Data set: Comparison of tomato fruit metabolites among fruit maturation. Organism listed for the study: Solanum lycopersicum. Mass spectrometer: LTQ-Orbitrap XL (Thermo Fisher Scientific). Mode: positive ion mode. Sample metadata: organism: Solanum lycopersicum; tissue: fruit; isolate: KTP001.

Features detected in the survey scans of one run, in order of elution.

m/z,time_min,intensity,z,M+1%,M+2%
188.066,5.68,1.7e5,-,-,-
199.249,5.68,8.3e4,-,-,-
327.037,5.68,7.7e4,-,-,-
190.057,5.68,5.2e4,-,-,-
578.111,5.68,5.1e4,-,-,-
190.049,5.68,4.5e4,-,-,-
578.066,5.68,3.9e4,-,-,-
205.087,5.70,4.9e4,-,-,-
190.041,5.70,4.4e4,-,-,-
114.091,5.70,4.2e4,-,-,-
578.167,5.70,4.1e4,-,-,-
190.082,5.70,3.8e4,-,-,-
578.096,5.70,3.4e4,-,-,-
190.037,5.72,3.8e4,-,-,-
578.042,5.72,3.3e4,-,-,-
206.094,5.74,1.1e5,-,-,-
206.103,5.74,4.5e4,-,-,-
578.196,5.74,3.7e4,-,-,-
578.209,5.74,3.4e4,-,-,-
188.067,5.76,1.8e5,-,-,-
205.092,5.76,1.8e5,-,-,-
159.092,5.76,8.5e4,-,-,-
199.253,5.76,7.1e4,-,-,-
205.106,5.76,6.5e4,3,23,-
205.088,5.76,6.4e4,-,-,-
188.079,5.76,5.9e4,-,-,-
188.063,5.76,5.9e4,-,-,-
189.068,5.76,5.4e4,-,-,-
188.082,5.76,4.2e4,-,-,-
578.176,5.76,4.2e4,-,-,-
305.022,5.78,4.5e4,-,-,-
578.278,5.78,4.3e4,-,-,-
578.220,5.78,3.9e4,-,-,-
578.303,5.78,3.3e4,-,-,-
289.050,5.80,4.2e4,-,-,-
199.250,5.82,7.9e4,-,-,-
327.050,5.82,7.0e4,-,-,-
144.081,5.82,6.1e4,-,-,-
578.378,5.82,5.2e4,-,-,-
188.074,5.84,2.2e5,-,-,-
205.101,5.84,2.0e5,-,-,-
188.075,5.84,1.9e5,-,-,-
205.111,5.84,5.4e4,-,-,-
188.057,5.84,4.9e4,-,-,-
205.083,5.84,4.9e4,-,-,-
188.083,5.84,4.3e4,-,-,-
188.077,5.86,7.3e4,-,-,-
205.105,5.86,7.0e4,-,-,-
205.108,5.86,4.6e4,-,-,-
188.080,5.86,4.5e4,-,-,-
578.082,5.86,4.2e4,-,-,-
132.081,5.86,4.0e4,-,-,-
250.131,5.90,5.0e4,-,-,-
578.129,5.90,4.5e4,-,-,-
327.036,5.92,5.6e4,-,-,-
207.149,5.94,1.8e5,-,-,-
578.341,5.94,4.6e4,-,-,-
578.251,5.94,3.1e4,-,-,-
261.144,5.99,3.6e4,-,-,-
578.332,6.01,3.3e4,-,-,-
327.052,6.03,4.7e4,-,-,-
235.184,6.03,4.7e4,-,-,-
578.321,6.03,3.4e4,-,-,-
624.286,6.03,3.2e4,-,-,-
578.265,6.03,3.1e4,-,-,-
578.396,6.06,3.3e4,-,-,-
190.055,6.06,3.3e4,-,-,-
230.033,6.09,4.2e4,-,-,-
178.036,6.09,3.3e4,-,-,-
190.123,6.09,3.3e4,-,-,-
199.254,6.11,5.9e4,-,-,-
578.182,6.17,3.1e4,-,-,-
180.102,6.20,3.5e4,-,-,-
577.983,6.22,3.8e4,-,-,-
252.136,6.22,3.2e4,-,-,-
234.112,6.25,1.3e5,-,-,-
577.873,6.25,4.4e4,-,-,-
163.039,6.25,4.2e4,-,-,-
577.957,6.25,3.8e4,-,-,-
251.144,6.28,5.9e4,-,-,-
251.133,6.28,4.2e4,-,-,-
346.132,6.28,4.2e4,-,-,-
578.118,6.28,4.2e4,-,-,-
578.052,6.28,3.9e4,-,-,-
113.964,6.28,3.3e4,-,-,-
222.160,6.31,4.7e4,-,-,-
578.031,6.33,3.4e4,-,-,-
156.654,6.36,8.5e4,-,-,-
165.167,6.36,5.9e4,-,-,-
329.327,6.39,3.4e4,-,-,-
148.141,6.42,5.6e4,-,-,-
578.191,6.42,4.2e4,-,-,-
199.251,6.45,7.7e4,-,-,-
578.305,6.45,3.6e4,-,-,-
119.107,6.45,3.5e4,-,-,-
151.075,6.48,3.9e4,-,-,-
578.281,6.51,4.7e4,-,-,-
578.241,6.51,3.2e4,-,-,-
327.057,6.54,5.4e4,-,-,-
578.171,6.54,3.2e4,-,-,-
578.103,6.57,3.9e4,-,-,-
243.123,6.59,5.9e4,-,-,-
190.046,6.59,3.3e4,-,-,-
327.071,6.62,5.5e4,-,-,-
190.060,6.64,3.7e4,-,-,-
144.076,6.67,3.8e4,-,-,-
248.186,6.67,3.7e4,-,-,-
578.026,6.74,3.4e4,-,-,-
405.175,6.76,3.9e4,-,-,-
578.159,6.76,3.4e4,-,-,-
578.176,6.76,3.2e4,-,-,-
327.077,6.78,5.2e4,-,-,-
577.912,6.78,4.2e4,-,-,-
577.945,6.78,3.5e4,-,-,-
225.112,6.81,7.4e4,-,-,-
199.245,6.81,5.7e4,-,-,-
234.134,6.81,4.3e4,-,-,-
578.082,6.81,3.2e4,-,-,-
327.088,6.83,4.8e4,-,-,-
422.202,6.86,1.6e5,1,14,-
207.102,6.86,8.3e4,1,16,-
125.060,6.86,3.3e4,-,-,-
109.028,6.91,3.3e4,-,-,-
318.155,6.93,7.5e4,-,-,-
136.062,6.93,4.0e4,-,-,-
199.250,6.99,6.8e4,-,-,-
327.066,6.99,5.9e4,-,-,-
578.118,6.99,3.8e4,-,-,-
130.008,6.99,3.5e4,-,-,-
246.170,7.02,3.5e4,-,-,-
340.160,7.02,3.3e4,-,-,-
191.091,7.05,3.5e4,-,-,-
127.039,7.08,2.5e5,-,-,-
327.080,7.08,5.6e4,-,-,-
578.027,7.08,3.4e4,-,-,-
180.102,7.17,4.5e4,-,-,-
325.092,7.20,1.0e5,1,17,49
436.342,7.20,5.0e4,-,-,-
201.008,7.20,4.3e4,-,-,-
292.212,7.26,3.4e4,-,-,-
578.122,7.26,3.4e4,-,-,-
578.292,7.26,3.2e4,-,-,-
199.252,7.29,6.6e4,-,-,-
139.039,7.32,3.3e4,-,-,-
488.170,7.32,3.1e4,-,-,-
309.144,7.34,6.4e4,-,-,-
578.270,7.34,4.0e4,-,-,-
327.082,7.37,4.8e4,-,-,-
578.196,7.40,3.3e4,-,-,-
346.132,7.43,7.5e4,-,-,-
327.070,7.43,5.4e4,-,-,-
578.055,7.43,5.0e4,-,-,-
578.185,7.46,3.9e4,-,-,-
578.233,7.46,3.5e4,-,-,-
327.076,7.49,5.8e4,-,-,-
578.264,7.49,3.3e4,-,-,-
103.112,7.52,1.0e5,-,-,-
327.087,7.52,5.3e4,-,-,-
278.106,7.52,4.9e4,-,-,-
199.246,7.52,4.2e4,-,-,-
194.081,7.55,1.7e5,-,-,-
181.050,7.55,7.8e4,-,-,-
578.112,7.55,3.6e4,-,-,-
578.031,7.55,3.6e4,-,-,-
127.039,7.58,2.5e5,-,-,-
401.114,7.58,2.0e5,1,14,-
295.129,7.60,2.4e5,1,16,-
343.102,7.60,3.4e4,-,-,-
469.145,7.63,1.3e5,1,23,-
578.005,7.66,3.4e4,-,-,-
327.049,7.69,5.5e4,-,-,-
578.069,7.69,3.7e4,-,-,-
295.139,7.71,4.9e4,-,-,-
199.252,7.74,6.2e4,-,-,-
578.170,7.74,3.3e4,-,-,-
104.071,7.77,6.4e4,-,-,-
235.176,7.77,4.4e4,-,-,-
316.212,7.77,3.8e4,-,-,-
578.373,7.77,3.4e4,-,-,-
149.074,7.80,5.2e4,-,-,-
139.075,7.80,4.3e4,-,-,-
279.137,7.82,3.7e4,-,-,-
578.219,7.82,3.3e4,-,-,-
261.127,7.82,3.2e4,-,-,-
346.150,7.86,2.4e5,1,13,-
327.036,7.89,3.4e4,-,-,-
578.529,7.89,3.3e4,-,-,-
282.155,7.92,6.1e4,-,-,-
578.556,7.92,3.5e4,-,-,-
411.060,7.92,3.2e4,-,-,-
235.144,7.95,1.9e5,-,-,-
147.044,7.95,1.2e5,-,-,-
327.107,7.95,8.0e4,-,-,-
181.086,7.95,3.2e4,-,-,-
292.212,7.98,4.7e4,-,-,-
362.145,8.01,8.5e4,-,-,-
578.227,8.04,5.5e4,-,-,-
578.191,8.04,3.2e4,-,-,-
295.139,8.07,7.9e4,-,-,-
312.165,8.07,5.9e4,-,-,-
578.481,8.07,3.3e4,-,-,-
517.155,8.10,5.7e4,-,-,-
578.385,8.10,4.2e4,-,-,-
327.063,8.13,5.9e4,-,-,-
163.039,8.16,1.2e5,1,8,-
199.250,8.16,5.8e4,-,-,-
427.055,8.16,4.6e4,-,-,-
360.129,8.16,3.5e4,-,-,-
181.050,8.19,2.2e5,1,9,-
343.102,8.19,1.3e5,1,16,-
578.307,8.19,4.6e4,-,-,-
334.222,8.19,3.7e4,-,-,-
531.318,8.22,8.7e4,1,51,-
578.132,8.22,3.2e4,-,-,-
257.649,8.25,5.5e4,-,-,-
578.334,8.25,4.0e4,-,-,-
245.138,8.29,3.7e4,-,-,-
327.051,8.32,6.1e4,-,-,-
199.252,8.35,6.4e4,-,-,-
325.092,8.38,9.3e4,-,-,-
503.146,8.38,5.3e4,-,-,-
362.145,8.41,1.2e5,1,13,-
271.118,8.44,4.9e4,-,-,-
325.113,8.44,3.6e4,-,-,-
163.097,8.47,1.7e5,-,-,-
117.091,8.47,8.1e4,-,-,-
342.176,8.51,1.9e5,1,13,-
325.149,8.51,1.5e5,1,16,-
207.102,8.51,7.2e4,-,-,-
387.165,8.51,4.4e4,-,-,-
578.585,8.51,3.2e4,-,-,-
225.112,8.54,8.7e4,-,-,-
405.175,8.54,5.7e4,-,-,-
235.186,8.57,3.7e4,-,-,-
578.511,8.63,5.3e4,-,-,-
335.134,8.66,6.4e4,-,-,-
199.255,8.69,6.5e4,-,-,-
179.070,8.69,5.6e4,-,-,-
578.276,8.69,3.4e4,-,-,-
460.265,8.71,8.3e4,1,20,-
327.063,8.74,4.9e4,-,-,-
578.208,8.74,4.7e4,-,-,-
190.068,8.74,3.2e4,-,-,-
327.055,8.76,6.4e4,-,-,-
274.201,8.76,4.8e4,-,-,-
190.050,8.76,3.6e4,-,-,-
247.133,8.79,7.8e4,-,-,-
788.334,8.79,3.9e4,1,47,-
309.097,8.82,1.9e5,1,15,-
327.033,8.82,6.2e4,-,-,-
344.127,8.82,4.6e4,-,-,-
180.102,8.82,3.9e4,-,-,-
578.352,8.82,3.5e4,-,-,-
190.057,8.82,3.3e4,-,-,-
349.089,8.85,7.9e4,-,-,-
182.081,8.85,7.8e4,-,-,-
183.031,8.85,7.7e4,-,-,-
327.107,8.85,6.5e4,-,-,-
344.123,8.85,3.3e4,-,-,-
190.076,8.85,3.2e4,-,-,-
381.026,8.87,5.9e4,-,-,-
327.044,8.87,5.9e4,-,-,-
578.419,8.87,4.2e4,-,-,-
306.118,8.87,3.9e4,-,-,-
298.212,8.90,1.1e5,-,-,-
372.165,8.90,8.0e4,-,-,-
344.141,8.90,7.1e4,-,-,-
365.063,8.90,4.7e4,-,-,-
360.165,8.90,4.6e4,-,-,-
578.289,8.90,4.0e4,-,-,-
578.343,8.90,3.3e4,-,-,-
370.150,8.90,3.2e4,-,-,-
163.075,8.93,8.4e4,-,-,-
360.129,8.93,7.2e4,-,-,-
199.256,8.93,6.5e4,-,-,-
131.049,8.93,3.9e4,-,-,-
235.186,8.93,3.7e4,-,-,-
223.133,9.01,5.6e4,-,-,-
403.196,9.04,6.3e4,-,-,-
241.143,9.04,3.3e4,-,-,-
193.122,9.07,4.5e4,-,-,-
352.160,9.10,5.9e4,-,-,-
124.039,9.10,5.2e4,-,-,-
110.060,9.10,4.5e4,-,-,-
153.091,9.10,4.2e4,-,-,-
578.457,9.10,4.0e4,-,-,-
173.081,9.10,3.8e4,-,-,-
155.070,9.10,3.6e4,-,-,-
237.187,9.10,3.4e4,-,-,-
183.065,9.13,7.0e4,-,-,-
235.185,9.13,4.0e4,-,-,-
578.225,9.13,3.8e4,-,-,-
185.117,9.16,4.4e4,-,-,-
450.197,9.20,2.5e5,1,20,-
167.070,9.20,1.7e5,-,-,-
327.029,9.20,5.4e4,-,-,-
167.013,9.20,4.5e4,-,-,-
285.097,9.20,4.1e4,-,-,-
325.113,9.23,9.3e4,1,21,-
199.180,9.23,7.5e4,-,-,-
598.234,9.23,6.1e4,1,27,-
171.138,9.23,5.0e4,-,-,-
302.123,9.23,4.6e4,-,-,-
416.373,9.23,3.3e4,-,-,-
153.127,9.26,7.2e4,-,-,-
276.180,9.26,6.1e4,-,-,-
438.233,9.29,4.4e4,-,-,-
307.176,9.29,4.1e4,-,-,-
235.174,9.29,3.8e4,-,-,-
475.192,9.32,5.4e4,-,-,-
255.159,9.32,4.3e4,-,-,-
578.127,9.32,3.5e4,-,-,-
327.053,9.38,5.7e4,-,-,-
343.102,9.41,1.2e5,1,15,-
325.092,9.41,1.1e5,1,18,-
274.165,9.44,3.7e4,-,-,-
163.039,9.47,1.4e5,-,-,-
531.171,9.47,5.7e4,1,35,-
281.099,9.50,6.0e4,-,-,-
360.129,9.50,3.4e4,-,-,-
413.141,9.53,1.2e5,1,16,-
517.155,9.53,6.2e4,-,-,-
248.128,9.55,5.2e4,-,-,-
398.202,9.58,6.9e4,-,-,-
532.250,9.58,4.3e4,-,-,-
230.139,9.58,4.0e4,-,-,-
578.174,9.58,3.4e4,-,-,-
392.192,9.61,3.2e4,-,-,-
199.258,9.64,6.7e4,-,-,-
235.175,9.64,3.4e4,-,-,-
376.160,9.67,1.4e5,1,18,-
578.185,9.67,3.2e4,-,-,-
197.081,9.70,3.6e4,-,-,-
822.303,9.70,3.2e4,-,-,-
147.031,9.73,4.3e4,-,-,-
271.154,9.73,3.3e4,-,-,-
147.044,9.76,1.4e5,-,-,-
344.134,9.76,1.1e5,1,14,-
258.170,9.76,8.6e4,-,-,-
276.180,9.76,8.3e4,1,18,-
244.118,9.76,6.7e4,-,-,-
349.089,9.76,5.7e4,-,-,-
379.136,9.76,4.4e4,-,-,-
577.997,9.76,3.7e4,-,-,-
327.043,9.79,5.7e4,-,-,-
578.108,9.79,4.5e4,-,-,-
578.139,9.79,3.8e4,-,-,-
577.975,9.82,3.4e4,-,-,-
153.127,9.85,6.4e4,-,-,-
195.065,9.88,1.8e5,1,13,-
177.055,9.88,1.0e5,-,-,-
374.145,9.88,5.4e4,-,-,-
577.933,9.91,3.5e4,-,-,-
291.174,9.94,6.5e4,-,-,-
327.057,9.94,5.6e4,-,-,-
279.159,9.94,4.7e4,-,-,-
577.842,9.94,3.2e4,-,-,-
577.908,9.98,5.2e4,-,-,-
327.052,10.01,6.1e4,-,-,-
577.863,10.04,4.6e4,-,-,-
411.163,10.04,4.1e4,-,-,-
577.883,10.04,3.6e4,-,-,-
578.031,10.04,3.1e4,-,-,-
131.086,10.07,9.8e4,-,-,-
199.259,10.07,6.7e4,-,-,-
191.107,10.07,6.4e4,-,-,-
578.013,10.07,4.8e4,-,-,-
434.238,10.07,4.1e4,-,-,-
984.356,10.10,3.9e4,1,56,-
389.180,10.10,3.8e4,-,-,-
577.853,10.12,3.7e4,-,-,-
577.739,10.15,3.3e4,-,-,-
577.753,10.15,3.3e4,-,-,-
181.050,10.18,4.4e4,-,-,-
425.066,10.20,7.9e4,1,20,-
327.048,10.20,7.3e4,-,-,-
360.129,10.20,4.0e4,-,-,-
190.079,10.20,3.4e4,-,-,-
199.261,10.23,7.7e4,-,-,-
226.547,10.23,6.6e4,2,27,-
822.303,10.23,4.7e4,1,59,-
190.050,10.23,4.6e4,-,-,-
578.023,10.23,4.4e4,-,-,-
190.053,10.23,4.1e4,-,-,-
190.060,10.23,3.9e4,-,-,-
578.096,10.23,3.7e4,-,-,-
578.046,10.23,3.5e4,-,-,-
582.239,10.25,1.5e5,1,26,-
217.542,10.25,6.4e4,-,-,-
355.086,10.25,5.5e4,-,-,-
577.947,10.25,4.1e4,-,-,-
774.282,10.25,3.8e4,-,-,-
549.254,10.25,3.8e4,-,-,-
190.073,10.25,3.6e4,-,-,-
259.081,10.25,3.5e4,-,-,-
295.102,10.28,1.8e5,1,13,-
355.111,10.28,1.4e5,1,17,-
355.096,10.28,1.3e5,1,13,-
145.028,10.28,1.3e5,-,-,-
400.160,10.28,1.2e5,1,20,-
